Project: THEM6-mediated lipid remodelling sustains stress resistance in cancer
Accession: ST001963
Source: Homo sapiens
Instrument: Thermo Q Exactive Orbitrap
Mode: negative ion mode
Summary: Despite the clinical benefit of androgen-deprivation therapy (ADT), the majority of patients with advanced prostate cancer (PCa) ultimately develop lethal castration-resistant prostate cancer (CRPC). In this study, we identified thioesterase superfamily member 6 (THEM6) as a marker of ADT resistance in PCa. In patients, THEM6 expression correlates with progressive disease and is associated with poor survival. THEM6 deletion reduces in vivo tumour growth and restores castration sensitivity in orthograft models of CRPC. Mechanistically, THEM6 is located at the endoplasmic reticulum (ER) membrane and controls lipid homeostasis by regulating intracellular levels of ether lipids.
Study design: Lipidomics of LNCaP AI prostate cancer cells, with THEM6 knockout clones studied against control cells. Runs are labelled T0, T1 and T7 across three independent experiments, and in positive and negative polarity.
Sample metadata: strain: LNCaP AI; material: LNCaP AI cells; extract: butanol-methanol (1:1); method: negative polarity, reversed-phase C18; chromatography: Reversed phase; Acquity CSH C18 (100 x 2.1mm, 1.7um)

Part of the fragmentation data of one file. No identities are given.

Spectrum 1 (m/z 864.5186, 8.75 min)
766.5422 : 24; 478.2942 : 6; 306.2501 : 7; 305.2487 : 100;
281.2484 : 48

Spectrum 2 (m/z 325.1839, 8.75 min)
325.1842 : 100; 209.2024 : 2; 197.8446 : 1; 183.0119 : 3;
153.0817 : 1; 150.1015 : 2; 121.1388 : 1

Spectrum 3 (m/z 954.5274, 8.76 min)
194.9459 : 12; 176.9364 : 20; 96.9695 : 100; 78.9587 : 30

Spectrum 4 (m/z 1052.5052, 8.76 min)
856.5510 : 14; 194.9463 : 26; 176.9353 : 21; 96.9695 : 100;
78.9587 : 29

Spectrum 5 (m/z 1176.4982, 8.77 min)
882.5714 : 26; 759.7518 : 13; 364.1011 : 13; 297.8816 : 11;
219.8435 : 12; 194.9467 : 53; 176.9356 : 51; 96.9696 : 100

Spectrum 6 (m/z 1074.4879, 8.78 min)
1064.5708 : 9; 812.3250 : 10; 749.7159 : 9; 551.0167 : 9;
443.7090 : 8; 362.8739 : 8; 341.6819 : 8; 272.6982 : 7;
216.9283 : 100; 198.9176 : 48; 178.9702 : 8; 96.9696 : 36;
89.8669 : 7; 78.9586 : 8

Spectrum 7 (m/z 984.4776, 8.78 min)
939.7366 : 7; 886.4975 : 11; 766.5427 : 43; 740.0401 : 6;
628.0749 : 7; 328.6903 : 6; 305.2494 : 100; 281.2484 : 33;
113.0294 : 5; 96.9693 : 25; 78.9588 : 11

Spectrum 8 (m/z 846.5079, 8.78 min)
748.5301 : 52; 693.5027 : 13; 436.2832 : 12; 385.8151 : 12;
329.2487 : 100; 301.2154 : 13; 300.7343 : 11; 285.2584 : 11;
118.9508 : 9; 111.1519 : 10; 106.9630 : 9; 79.0938 : 8

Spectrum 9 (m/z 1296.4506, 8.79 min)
996.0110 : 7; 555.1952 : 8; 530.6185 : 8; 469.4470 : 7;
371.9736 : 6; 314.9050 : 11; 216.9284 : 100; 198.9180 : 40;
176.9355 : 7; 171.9763 : 6; 96.9694 : 14

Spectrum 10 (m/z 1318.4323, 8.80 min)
764.0671 : 10; 584.9883 : 10; 496.0511 : 10; 387.4732 : 11;
336.8867 : 55; 318.8760 : 76; 309.2056 : 10; 300.8662 : 100;
269.8161 : 10; 248.0234 : 10; 241.0932 : 8; 216.9284 : 44;
198.9186 : 12; 96.9695 : 10

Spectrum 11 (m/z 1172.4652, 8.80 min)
1143.2803 : 12; 1059.3284 : 12; 884.2349 : 11; 668.9379 : 11;
645.1834 : 11; 551.5399 : 11; 519.7360 : 10; 314.9055 : 12;
216.9289 : 100; 203.7834 : 10; 198.9178 : 65; 145.8240 : 9;
96.9697 : 52; 92.0825 : 11

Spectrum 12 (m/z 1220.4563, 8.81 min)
336.8845 : 51; 318.8758 : 100; 300.8658 : 94; 264.1931 : 15;
216.9279 : 59; 198.9182 : 19; 96.9695 : 26; 89.9963 : 13

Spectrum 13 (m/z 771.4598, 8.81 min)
673.4824 : 39; 511.9651 : 5; 457.8822 : 5; 417.2412 : 18;
409.2359 : 7; 391.2258 : 32; 307.2621 : 5; 282.2522 : 23;
281.2484 : 100; 255.2332 : 85; 253.2167 : 5; 185.0920 : 5;
152.9957 : 53; 96.9695 : 7; 96.9602 : 7; 78.9586 : 28

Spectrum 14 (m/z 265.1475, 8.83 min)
265.1479 : 100; 96.9601 : 31

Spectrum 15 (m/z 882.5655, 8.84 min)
96.9695 : 100; 78.9587 : 28

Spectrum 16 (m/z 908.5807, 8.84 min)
96.9696 : 100; 78.9586 : 38

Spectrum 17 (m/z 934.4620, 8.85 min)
836.4775 : 29; 716.5212 : 42; 281.2484 : 100; 255.2331 : 44;
216.9297 : 5; 198.9174 : 15; 96.9697 : 27; 78.9588 : 14

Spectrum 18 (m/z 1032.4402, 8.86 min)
966.8723 : 10; 836.4876 : 65; 716.5244 : 44; 529.7922 : 9;
452.2838 : 9; 330.1873 : 8; 281.2485 : 100; 255.2323 : 18;
216.9283 : 61; 198.9180 : 39; 170.0726 : 8; 110.0276 : 7;
96.9696 : 40; 78.9588 : 17

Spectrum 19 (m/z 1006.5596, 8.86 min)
301.1724 : 4; 194.9461 : 14; 176.9369 : 13; 96.9696 : 100;
78.9587 : 29

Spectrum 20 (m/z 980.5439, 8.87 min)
194.9463 : 11; 176.9356 : 19; 96.9695 : 100; 78.9586 : 34

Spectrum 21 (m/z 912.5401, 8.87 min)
814.5682 : 25; 727.5262 : 81; 716.5295 : 57; 582.3151 : 14;
472.8842 : 12; 437.2668 : 42; 419.2563 : 43; 362.2310 : 13;
309.2804 : 14; 307.2646 : 48; 283.2632 : 98; 281.2480 : 100;
155.8550 : 9; 152.9956 : 66; 96.9694 : 20; 87.9479 : 11;
78.9587 : 16; 65.9505 : 8

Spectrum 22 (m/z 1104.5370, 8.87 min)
194.9460 : 36; 191.0060 : 7; 176.9359 : 14; 132.1697 : 7;
96.9694 : 100; 84.0109 : 7; 78.9585 : 29

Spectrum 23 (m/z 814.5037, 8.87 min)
727.5300 : 10; 716.5251 : 21; 419.2566 : 9; 307.2643 : 10;
283.2642 : 29; 281.2485 : 100; 255.2329 : 35; 152.9957 : 17;
78.9587 : 10

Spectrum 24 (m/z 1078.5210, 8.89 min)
1041.0117 : 5; 887.3082 : 4; 882.5604 : 23; 256.0971 : 5;
194.9463 : 25; 176.9356 : 27; 96.9695 : 100; 78.9586 : 46

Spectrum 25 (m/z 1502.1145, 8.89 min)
716.5261 : 32; 281.2485 : 100; 255.2330 : 30

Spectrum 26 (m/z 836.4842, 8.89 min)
716.5276 : 19; 281.2484 : 100; 255.2335 : 33; 96.9695 : 11;
78.9586 : 4

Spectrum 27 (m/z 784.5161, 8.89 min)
716.5241 : 12; 686.5209 : 5; 281.2484 : 100; 267.2328 : 18;
255.2328 : 31

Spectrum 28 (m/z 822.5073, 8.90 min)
752.4829 : 5; 724.5299 : 30; 453.3257 : 5; 436.2834 : 16;
306.2528 : 5; 305.2486 : 100; 281.2480 : 6; 279.2334 : 30;
156.9302 : 4

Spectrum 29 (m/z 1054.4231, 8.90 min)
716.5261 : 62; 671.5950 : 18; 514.8588 : 17; 321.2784 : 15;
318.8751 : 22; 315.1967 : 15; 281.2483 : 100; 216.9290 : 23;
145.8158 : 14; 96.9694 : 27

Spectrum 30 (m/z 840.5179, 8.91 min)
753.5457 : 7; 742.5410 : 17; 337.3104 : 5; 335.2956 : 7;
281.2487 : 100; 152.9958 : 8; 78.9587 : 5

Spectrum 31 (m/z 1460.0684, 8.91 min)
742.5432 : 23; 716.5228 : 15; 281.2484 : 100; 255.2347 : 11

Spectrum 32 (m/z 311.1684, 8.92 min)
311.1688 : 100; 303.7125 : 1; 183.0117 : 1; 170.9747 : 1;
159.1473 : 1; 149.0976 : 1; 73.0880 : 1; 67.9076 : 1

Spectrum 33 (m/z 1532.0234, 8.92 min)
1260.9565 : 23; 1119.3135 : 20; 1099.1736 : 20; 717.5271 : 27;
716.5248 : 32; 394.8179 : 20; 282.2516 : 23; 281.2476 : 100;
214.3945 : 18; 190.9566 : 16; 162.8134 : 15

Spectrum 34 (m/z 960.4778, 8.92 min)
862.5007 : 17; 742.5405 : 27; 281.2485 : 100; 281.2194 : 5;
198.9178 : 6; 96.9695 : 13; 78.9587 : 6

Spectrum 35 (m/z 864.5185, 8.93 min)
766.5414 : 30; 480.3107 : 7; 305.2485 : 4; 303.2329 : 100;
283.2642 : 52; 259.2427 : 7; 140.0118 : 5

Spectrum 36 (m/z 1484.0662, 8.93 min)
1326.7814 : 11; 1191.3700 : 9; 1111.2245 : 8; 860.1198 : 8;
766.5403 : 48; 716.5226 : 15; 638.8904 : 9; 389.4066 : 7;
303.2343 : 82; 283.2635 : 51; 281.2487 : 100; 264.2000 : 8;
261.0037 : 7; 255.2325 : 34; 138.1032 : 8; 107.0934 : 7;
102.0448 : 6

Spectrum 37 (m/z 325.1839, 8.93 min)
325.1841 : 100; 156.0972 : 1; 140.8366 : 1; 103.0566 : 1;
72.9784 : 1

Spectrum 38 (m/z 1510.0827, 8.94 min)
1154.3527 : 5; 896.5640 : 5; 766.5493 : 35; 742.5381 : 38;
376.2032 : 4; 303.2331 : 55; 283.2639 : 28; 281.2481 : 100;
259.2423 : 6; 175.1817 : 4; 160.8230 : 4; 140.0118 : 5

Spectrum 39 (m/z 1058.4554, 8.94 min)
908.2328 : 8; 862.4993 : 32; 742.5396 : 12; 719.1042 : 7;
468.4368 : 7; 379.8198 : 7; 281.2486 : 100; 216.9280 : 13;
209.1927 : 7; 198.9177 : 15; 145.1488 : 7; 96.9697 : 13

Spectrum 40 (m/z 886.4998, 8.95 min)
819.0515 : 8; 766.5428 : 24; 557.4093 : 7; 530.0251 : 6;
303.2326 : 100; 286.3214 : 6; 283.2644 : 68; 259.2439 : 6;
180.9175 : 7; 125.8882 : 5; 96.9693 : 13; 89.9891 : 5

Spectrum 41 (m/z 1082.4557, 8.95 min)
927.4018 : 12; 886.5032 : 100; 855.8242 : 13; 766.5400 : 63;
556.2154 : 12; 439.4472 : 14; 303.2354 : 83; 283.2626 : 13;
216.9279 : 56; 198.9176 : 24; 156.0468 : 12; 96.9696 : 14;
78.9588 : 22; 76.0505 : 13

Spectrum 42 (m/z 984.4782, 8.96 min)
886.4986 : 25; 766.5415 : 70; 752.3906 : 6; 626.3874 : 5;
612.6965 : 5; 570.1895 : 5; 498.3030 : 5; 480.3122 : 7;
303.2333 : 100; 283.2649 : 40; 271.9323 : 5; 259.2452 : 7;
216.9269 : 5; 198.9170 : 9; 128.8350 : 5; 96.9695 : 20;
78.9586 : 6

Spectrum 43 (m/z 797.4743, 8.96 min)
699.4967 : 25; 671.4185 : 5; 435.2511 : 7; 417.2419 : 26;
408.7910 : 5; 365.2555 : 5; 313.6854 : 5; 307.2646 : 9;
281.2482 : 100; 152.9958 : 34; 96.9599 : 5; 78.9586 : 23

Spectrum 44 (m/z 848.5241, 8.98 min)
750.5438 : 28; 305.2488 : 100; 191.9965 : 6; 89.9597 : 5

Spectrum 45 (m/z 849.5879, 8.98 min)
849.5914 : 100; 751.5511 : 9; 743.4764 : 10; 567.7378 : 9;
463.2998 : 8; 405.2806 : 69; 377.2437 : 10; 345.1396 : 10;
309.2800 : 14; 306.2517 : 30; 305.2485 : 46; 281.2494 : 85;
280.8521 : 8; 241.0120 : 34; 78.9585 : 14

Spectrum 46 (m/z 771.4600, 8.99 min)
688.7846 : 4; 673.4842 : 53; 435.2501 : 12; 417.2422 : 25;
409.2371 : 13; 391.2263 : 39; 281.2485 : 79; 255.2331 : 100;
225.0057 : 4; 152.9958 : 60; 96.9697 : 5; 96.9599 : 8;
78.9588 : 35

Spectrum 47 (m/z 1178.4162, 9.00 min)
742.5428 : 62; 580.2463 : 17; 525.0174 : 15; 336.8877 : 30;
318.8748 : 32; 300.8661 : 24; 281.2486 : 100; 264.0370 : 15;
216.9283 : 55; 201.1913 : 13; 198.9180 : 17; 124.9424 : 14

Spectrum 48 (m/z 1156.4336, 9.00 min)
1003.5447 : 19; 862.5044 : 81; 742.5406 : 26; 477.2996 : 16;
456.5570 : 16; 281.2479 : 100; 216.9281 : 78; 198.9179 : 20;
189.0454 : 13

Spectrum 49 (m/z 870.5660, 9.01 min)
627.0737 : 7; 196.8327 : 6; 191.8350 : 6; 96.9696 : 100;
78.9586 : 26; 72.0330 : 6

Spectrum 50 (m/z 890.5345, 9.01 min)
792.5584 : 54; 586.2870 : 8; 581.3088 : 6; 494.9634 : 5;
478.4760 : 6; 430.0936 : 5; 329.2482 : 50; 311.1753 : 5;
309.2794 : 50; 308.2682 : 20; 307.2643 : 59; 305.2487 : 48;
303.2332 : 100; 284.2672 : 6; 283.2648 : 55; 271.9001 : 6;
241.0110 : 23; 164.0978 : 4; 152.9953 : 5; 140.0115 : 6;
123.9475 : 5; 96.9694 : 27; 87.9473 : 5; 78.9588 : 5;
65.9814 : 4

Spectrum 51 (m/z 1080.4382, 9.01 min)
964.4523 : 13; 958.5194 : 7; 942.3801 : 7; 862.5052 : 10;
742.5410 : 51; 628.5049 : 7; 494.9229 : 7; 436.2413 : 6;
318.8775 : 11; 318.8145 : 7; 300.8671 : 25; 281.2487 : 100;
271.8806 : 6; 216.9275 : 14; 200.0625 : 6; 198.9180 : 14;
141.9961 : 6; 96.9695 : 36; 78.9586 : 14
